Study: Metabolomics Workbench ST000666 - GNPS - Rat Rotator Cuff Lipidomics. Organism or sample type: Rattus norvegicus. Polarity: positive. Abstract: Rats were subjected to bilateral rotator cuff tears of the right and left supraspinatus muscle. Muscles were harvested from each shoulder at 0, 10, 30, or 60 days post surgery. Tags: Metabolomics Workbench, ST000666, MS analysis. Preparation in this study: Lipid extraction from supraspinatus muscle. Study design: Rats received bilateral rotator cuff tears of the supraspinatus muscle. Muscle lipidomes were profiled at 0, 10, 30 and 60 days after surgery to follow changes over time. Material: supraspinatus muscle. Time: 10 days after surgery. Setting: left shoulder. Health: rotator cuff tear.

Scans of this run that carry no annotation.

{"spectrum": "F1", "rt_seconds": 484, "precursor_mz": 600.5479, "mz": [217.0175, 264.2680, 269.0070, 299.2583, 312.2929, 313.2734, 313.2925, 327.2914, 341.3012, 383.3139, 411.0504, 411.0735, 561.4454, 561.5234, 565.5187, 583.5309, 600.5557], "relInt": [999, 98, 24, 33, 21, 262, 36, 333, 59, 28, 185, 24, 66, 880, 547, 50, 218]}

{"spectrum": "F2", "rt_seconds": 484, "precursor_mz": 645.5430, "mz": [203.1786, 269.2259, 287.2369, 341.3049, 361.2730, 627.5314, 643.5267, 645.5405], "relInt": [19, 42, 113, 150, 31, 46, 890, 999]}

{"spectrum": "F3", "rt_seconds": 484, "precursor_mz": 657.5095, "mz": [269.2274, 287.2364, 341.3047, 361.2762, 386.2772, 627.5358, 643.5248, 645.5400, 657.5026], "relInt": [53, 101, 177, 46, 30, 44, 323, 999, 134]}

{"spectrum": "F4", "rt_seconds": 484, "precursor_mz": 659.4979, "mz": [197.0814, 269.2278, 287.2375, 341.3035, 385.2801, 386.2738, 627.5358, 643.5270, 645.5369, 657.5016, 657.5639, 659.5013], "relInt": [54, 37, 77, 109, 30, 47, 55, 316, 999, 311, 56, 747]}

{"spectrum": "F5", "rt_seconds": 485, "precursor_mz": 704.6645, "mz": [59.0638, 239.0946, 262.2530, 285.0093, 313.2717, 341.0154, 355.0699, 359.0282, 379.2862, 380.2888, 381.2986, 382.3031, 407.3158, 408.3174, 429.0862, 574.4877, 602.5201, 628.5972, 646.6205, 662.5406, 666.6432, 679.5645, 679.6464, 683.5247, 684.2000, 684.5224, 704.6641], "relInt": [124, 7, 7, 5, 9, 12, 17, 26, 12, 12, 15, 16, 6, 7, 50, 18, 29, 23, 10, 9, 32, 118, 9, 12, 147, 42, 999]}

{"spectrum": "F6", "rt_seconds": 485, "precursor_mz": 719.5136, "mz": [59.0640, 319.1944, 628.6013, 646.6194, 659.4931, 679.5710, 684.2020, 704.5711, 704.6655, 719.5102], "relInt": [36, 44, 52, 22, 98, 63, 77, 39, 999, 109]}

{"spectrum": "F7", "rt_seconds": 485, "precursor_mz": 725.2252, "mz": [184.0741, 319.1934, 321.2100, 337.2027, 339.2216, 375.2256, 429.0889, 628.5997, 659.4900, 679.5326, 679.5719, 684.2051, 704.6626, 719.5588, 719.6420, 725.2260], "relInt": [22, 76, 35, 37, 31, 53, 21, 45, 152, 28, 50, 76, 999, 925, 20, 24]}

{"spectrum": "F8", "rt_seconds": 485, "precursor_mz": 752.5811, "mz": [319.1940, 321.2104, 337.2074, 339.2141, 361.2724, 375.2222, 377.2308, 379.2609, 389.3050, 392.2895, 407.3150, 429.0934, 431.3120, 602.5240, 604.5414, 610.6088, 611.5392, 628.6049, 643.5247, 646.6089, 659.4855, 665.0050, 667.5352, 670.6024, 679.5764, 684.1996, 704.5476, 704.6053, 704.6641, 719.5554, 725.2176, 725.5252], "relInt": [72, 29, 31, 36, 148, 55, 25, 21, 30, 99, 40, 28, 56, 32, 32, 28, 88, 58, 70, 20, 232, 52, 28, 48, 56, 95, 25, 32, 999, 923, 56, 23]}

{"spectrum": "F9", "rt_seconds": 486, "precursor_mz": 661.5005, "mz": [250.2527, 262.2529, 264.2686, 280.2625, 282.2791, 598.5925, 610.5898, 611.5359, 628.6014, 629.5491, 629.6069, 646.5347, 646.6118], "relInt": [30, 360, 222, 61, 31, 36, 99, 21, 999, 104, 44, 82, 165]}

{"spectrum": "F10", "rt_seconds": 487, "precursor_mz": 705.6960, "mz": [59.0633, 629.5503, 629.5886, 650.6488, 668.5394, 668.5942, 683.5181], "relInt": [142, 66, 25, 24, 151, 999, 793]}

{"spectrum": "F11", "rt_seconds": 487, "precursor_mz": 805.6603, "mz": [184.0737, 185.0756, 263.2342, 269.2267, 287.2363, 337.2713, 392.2968, 407.3147, 431.3161, 622.4826, 623.5012, 643.5269, 668.5923, 683.5168, 705.5416, 705.6119, 705.6650, 711.5510, 728.4837, 728.5788, 746.4835, 805.6631], "relInt": [79, 25, 21, 31, 51, 40, 20, 390, 81, 20, 97, 48, 215, 139, 53, 21, 226, 80, 38, 999, 32, 542]}

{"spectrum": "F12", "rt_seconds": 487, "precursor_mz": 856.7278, "mz": [59.0634, 184.0731, 185.0768, 195.0354, 264.2675, 287.2415, 337.2721, 407.3142, 431.3136, 618.6182, 622.4908, 623.5043, 643.5304, 662.5897, 668.5327, 668.5966, 683.5267, 705.5537, 705.6009, 705.6678, 711.5563, 728.4954, 728.5783, 745.4865, 746.4760, 780.6700, 780.7153, 796.5440, 796.5692, 797.5292, 798.6850, 805.5594, 805.6603, 805.7542, 856.7321], "relInt": [31, 50, 10, 18, 16, 11, 12, 120, 22, 34, 48, 41, 32, 13, 22, 77, 61, 12, 21, 111, 47, 12, 414, 14, 33, 90, 11, 23, 15, 17, 23, 316, 486, 14, 999]}

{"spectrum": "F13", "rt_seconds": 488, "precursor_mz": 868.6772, "mz": [184.0729, 618.6221, 728.5776, 805.5756, 805.6562, 805.6971, 808.5945, 810.5962, 856.5732, 856.7346, 866.6523, 868.6735], "relInt": [148, 11, 36, 15, 19, 18, 18, 37, 18, 154, 544, 999]}

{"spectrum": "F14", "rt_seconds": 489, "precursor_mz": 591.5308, "mz": [195.0356, 264.2719, 265.2701, 268.9479, 283.2819, 311.0023, 329.0057, 337.2711, 353.0410, 371.0537, 565.0724, 565.5204, 591.5315], "relInt": [217, 17, 23, 38, 16, 44, 95, 247, 31, 738, 29, 395, 999]}

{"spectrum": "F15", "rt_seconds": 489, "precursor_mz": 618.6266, "mz": [195.0377, 252.2674, 264.2693, 265.2546, 265.2733, 311.0001, 329.0061, 337.2728, 371.0545, 565.0793, 565.5203, 591.4229, 591.5336, 591.5836, 600.6003], "relInt": [63, 49, 115, 24, 37, 29, 41, 98, 350, 40, 163, 20, 999, 113, 24]}

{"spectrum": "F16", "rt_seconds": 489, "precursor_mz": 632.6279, "mz": [195.0333, 252.2692, 264.2446, 264.2680, 265.2747, 282.2821, 307.2994, 329.0087, 337.2735, 361.2738, 371.0553, 565.0780, 565.5186, 573.5579, 591.3801, 591.4633, 591.5322, 591.5800, 591.6039, 600.6050, 614.6252, 618.1852, 618.4355, 618.5095, 618.6199, 632.6280], "relInt": [21, 103, 28, 314, 55, 56, 22, 25, 82, 98, 309, 25, 276, 56, 41, 36, 999, 70, 44, 82, 29, 34, 53, 130, 587, 566]}

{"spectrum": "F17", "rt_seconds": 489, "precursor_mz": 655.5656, "mz": [159.1197, 195.0342, 201.1665, 252.2685, 264.2682, 265.2718, 266.2911, 269.2209, 282.2783, 295.2433, 307.3020, 313.2529, 337.2777, 361.2742, 369.2755, 371.0537, 387.2863, 565.5198, 591.5303, 591.5915, 600.6210, 614.5712, 614.6172, 618.1764, 618.5103, 618.5311, 618.5541, 618.6173, 632.4118, 632.4490, 632.5342, 632.6270, 637.5425, 637.5604, 637.6346, 655.5616], "relInt": [21, 13, 12, 28, 163, 60, 25, 13, 17, 30, 12, 62, 39, 42, 20, 103, 83, 120, 355, 33, 17, 32, 23, 23, 34, 20, 13, 204, 15, 20, 568, 339, 29, 73, 18, 999]}

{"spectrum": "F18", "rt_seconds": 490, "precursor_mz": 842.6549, "mz": [184.0728, 758.5738, 762.5962, 784.5847, 820.5247, 820.6608, 842.6599], "relInt": [192, 163, 15, 31, 19, 499, 999]}

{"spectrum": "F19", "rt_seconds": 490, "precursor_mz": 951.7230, "mz": [184.0730, 758.5786, 784.5772, 820.6572, 842.6598, 951.7257], "relInt": [89, 45, 28, 138, 999, 231]}

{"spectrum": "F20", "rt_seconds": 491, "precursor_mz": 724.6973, "mz": [59.0625, 313.2733, 325.2693, 327.2895, 339.2897, 341.3040, 353.3048, 361.2740, 591.5294, 609.5439, 626.5707, 626.6188, 664.9971, 724.6890], "relInt": [27, 64, 34, 263, 297, 29, 64, 43, 999, 58, 293, 23, 20, 179]}

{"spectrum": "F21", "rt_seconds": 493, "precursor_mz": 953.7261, "mz": [448.3417, 466.3592, 508.3658, 628.4056, 759.5724, 850.6725, 866.6395, 868.6779, 926.6581], "relInt": [104, 26, 222, 23, 70, 396, 199, 58, 999]}

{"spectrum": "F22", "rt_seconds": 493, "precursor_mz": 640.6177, "mz": [238.2532, 250.2544, 252.2697, 264.2690, 282.2802, 300.2890, 339.2870, 341.3018, 342.3039, 367.2823, 572.5728, 590.5386, 590.5864, 605.5490, 605.5658, 622.6104, 640.6214], "relInt": [49, 342, 69, 490, 93, 22, 89, 68, 51, 43, 80, 80, 999, 41, 46, 225, 578]}

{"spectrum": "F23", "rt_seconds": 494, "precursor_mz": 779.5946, "mz": [149.1312, 183.0642, 223.0956, 261.1121, 264.2676, 311.2936, 339.3010, 341.3042, 343.3113, 364.2899, 367.2857, 369.2979, 379.2812, 383.2234, 387.2863, 407.3138, 407.3687, 451.2812, 561.3933, 561.4890, 590.5865, 595.5202, 597.5362, 609.5436, 622.6118, 629.4539, 630.6184, 631.5565, 640.6220, 648.6266, 649.5643, 655.4649, 666.5752, 666.6371, 761.5906, 779.5952], "relInt": [8, 116, 8, 7, 24, 43, 9, 12, 8, 8, 7, 21, 14, 9, 7, 28, 6, 9, 7, 22, 23, 6, 27, 10, 13, 11, 16, 24, 21, 96, 14, 6, 97, 224, 7, 999]}

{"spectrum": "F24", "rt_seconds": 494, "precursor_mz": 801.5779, "mz": [183.0658, 184.0728, 597.5340, 621.6336, 639.6465, 666.6404, 779.5938, 783.6743, 799.1448, 801.5757], "relInt": [30, 999, 23, 25, 49, 41, 789, 45, 42, 133]}

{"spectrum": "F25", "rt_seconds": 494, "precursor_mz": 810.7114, "mz": [184.0730, 252.2685, 264.2687, 282.2786, 384.3822, 616.1716, 618.6156, 630.6166, 632.6313, 648.6279, 669.6143, 779.6008, 801.5767, 801.6836, 808.1202], "relInt": [450, 52, 419, 32, 49, 42, 124, 999, 155, 329, 76, 30, 198, 867, 33]}

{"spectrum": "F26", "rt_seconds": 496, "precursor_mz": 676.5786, "mz": [262.2529, 264.2694, 265.2721, 266.2776, 280.2637, 337.2731, 339.2856, 341.3021, 353.3015, 355.3195, 361.2723, 361.2877, 367.3214, 557.1512, 579.5404, 598.5849, 614.5732, 614.6436, 616.1742, 616.6013, 617.5490, 634.5070, 634.6227, 635.5587, 641.5423, 652.4902, 652.5295, 652.5773, 652.6096, 652.6654, 659.5660, 676.5815], "relInt": [229, 105, 77, 21, 30, 141, 191, 32, 121, 372, 44, 21, 43, 23, 45, 105, 70, 53, 255, 999, 485, 133, 484, 36, 21, 47, 63, 211, 180, 22, 59, 178]}

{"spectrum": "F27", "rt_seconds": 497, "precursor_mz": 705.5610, "mz": [184.0738, 243.2097, 261.2215, 263.2351, 264.2641, 313.2716, 337.2697, 339.2885, 355.3159, 405.2967, 406.3026, 407.3141, 408.3180, 409.3319, 410.3346, 431.3073, 599.5035, 600.5032, 616.1766, 616.6001, 617.5464, 634.5198, 634.6047, 634.6396, 635.5689, 641.5545, 652.5474, 652.5729, 652.6075, 659.5615, 669.5388, 676.5278, 676.5723, 687.5508, 688.5548, 702.3065], "relInt": [34, 62, 69, 36, 53, 45, 79, 59, 149, 296, 105, 999, 251, 360, 143, 43, 785, 272, 120, 427, 211, 75, 82, 84, 49, 58, 52, 82, 132, 47, 35, 77, 78, 254, 120, 47]}

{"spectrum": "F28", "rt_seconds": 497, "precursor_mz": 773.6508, "mz": [184.0714, 185.0752, 264.2659, 392.3889, 405.3002, 407.3129, 408.3146, 409.3352, 410.3354, 599.4968, 600.4946, 600.5180, 603.5460, 604.5369, 614.6222, 616.6075, 617.5361, 632.6307, 652.5643, 687.5661, 688.5432, 704.5840, 705.5800, 705.6328, 705.7087, 709.5339, 709.5688, 709.5925, 709.6124, 745.5115, 745.5574, 745.5980, 745.7148, 755.6364, 755.6718, 773.6460], "relInt": [110, 24, 66, 20, 29, 118, 32, 20, 29, 118, 28, 32, 17, 91, 149, 45, 23, 527, 23, 53, 52, 261, 297, 26, 28, 219, 42, 39, 20, 17, 104, 370, 17, 113, 19, 999]}

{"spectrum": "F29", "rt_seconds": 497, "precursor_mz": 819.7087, "mz": [184.0721, 185.0756, 186.0761, 187.0793, 264.2670, 392.3885, 407.3106, 429.3787, 517.4028, 599.4844, 599.5183, 600.5100, 603.5370, 604.5305, 614.6176, 614.6469, 616.5930, 617.5541, 630.6381, 632.6307, 634.5966, 704.5399, 704.5780, 704.5991, 705.5833, 709.5362, 712.5991, 745.5590, 745.6039, 755.6414, 760.5778, 761.5875, 773.5456, 773.5921, 773.6450, 819.7078], "relInt": [189, 63, 57, 14, 23, 11, 15, 6, 9, 8, 9, 14, 7, 24, 56, 17, 9, 10, 6, 284, 8, 9, 45, 17, 59, 56, 21, 26, 76, 32, 12, 69, 15, 52, 258, 999]}

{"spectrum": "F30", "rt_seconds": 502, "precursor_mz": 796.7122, "mz": [184.0729, 252.2683, 264.2684, 265.2713, 266.2753, 614.6207, 616.6338, 632.6293, 794.6145, 794.6854], "relInt": [22, 22, 280, 63, 22, 113, 73, 59, 57, 999]}
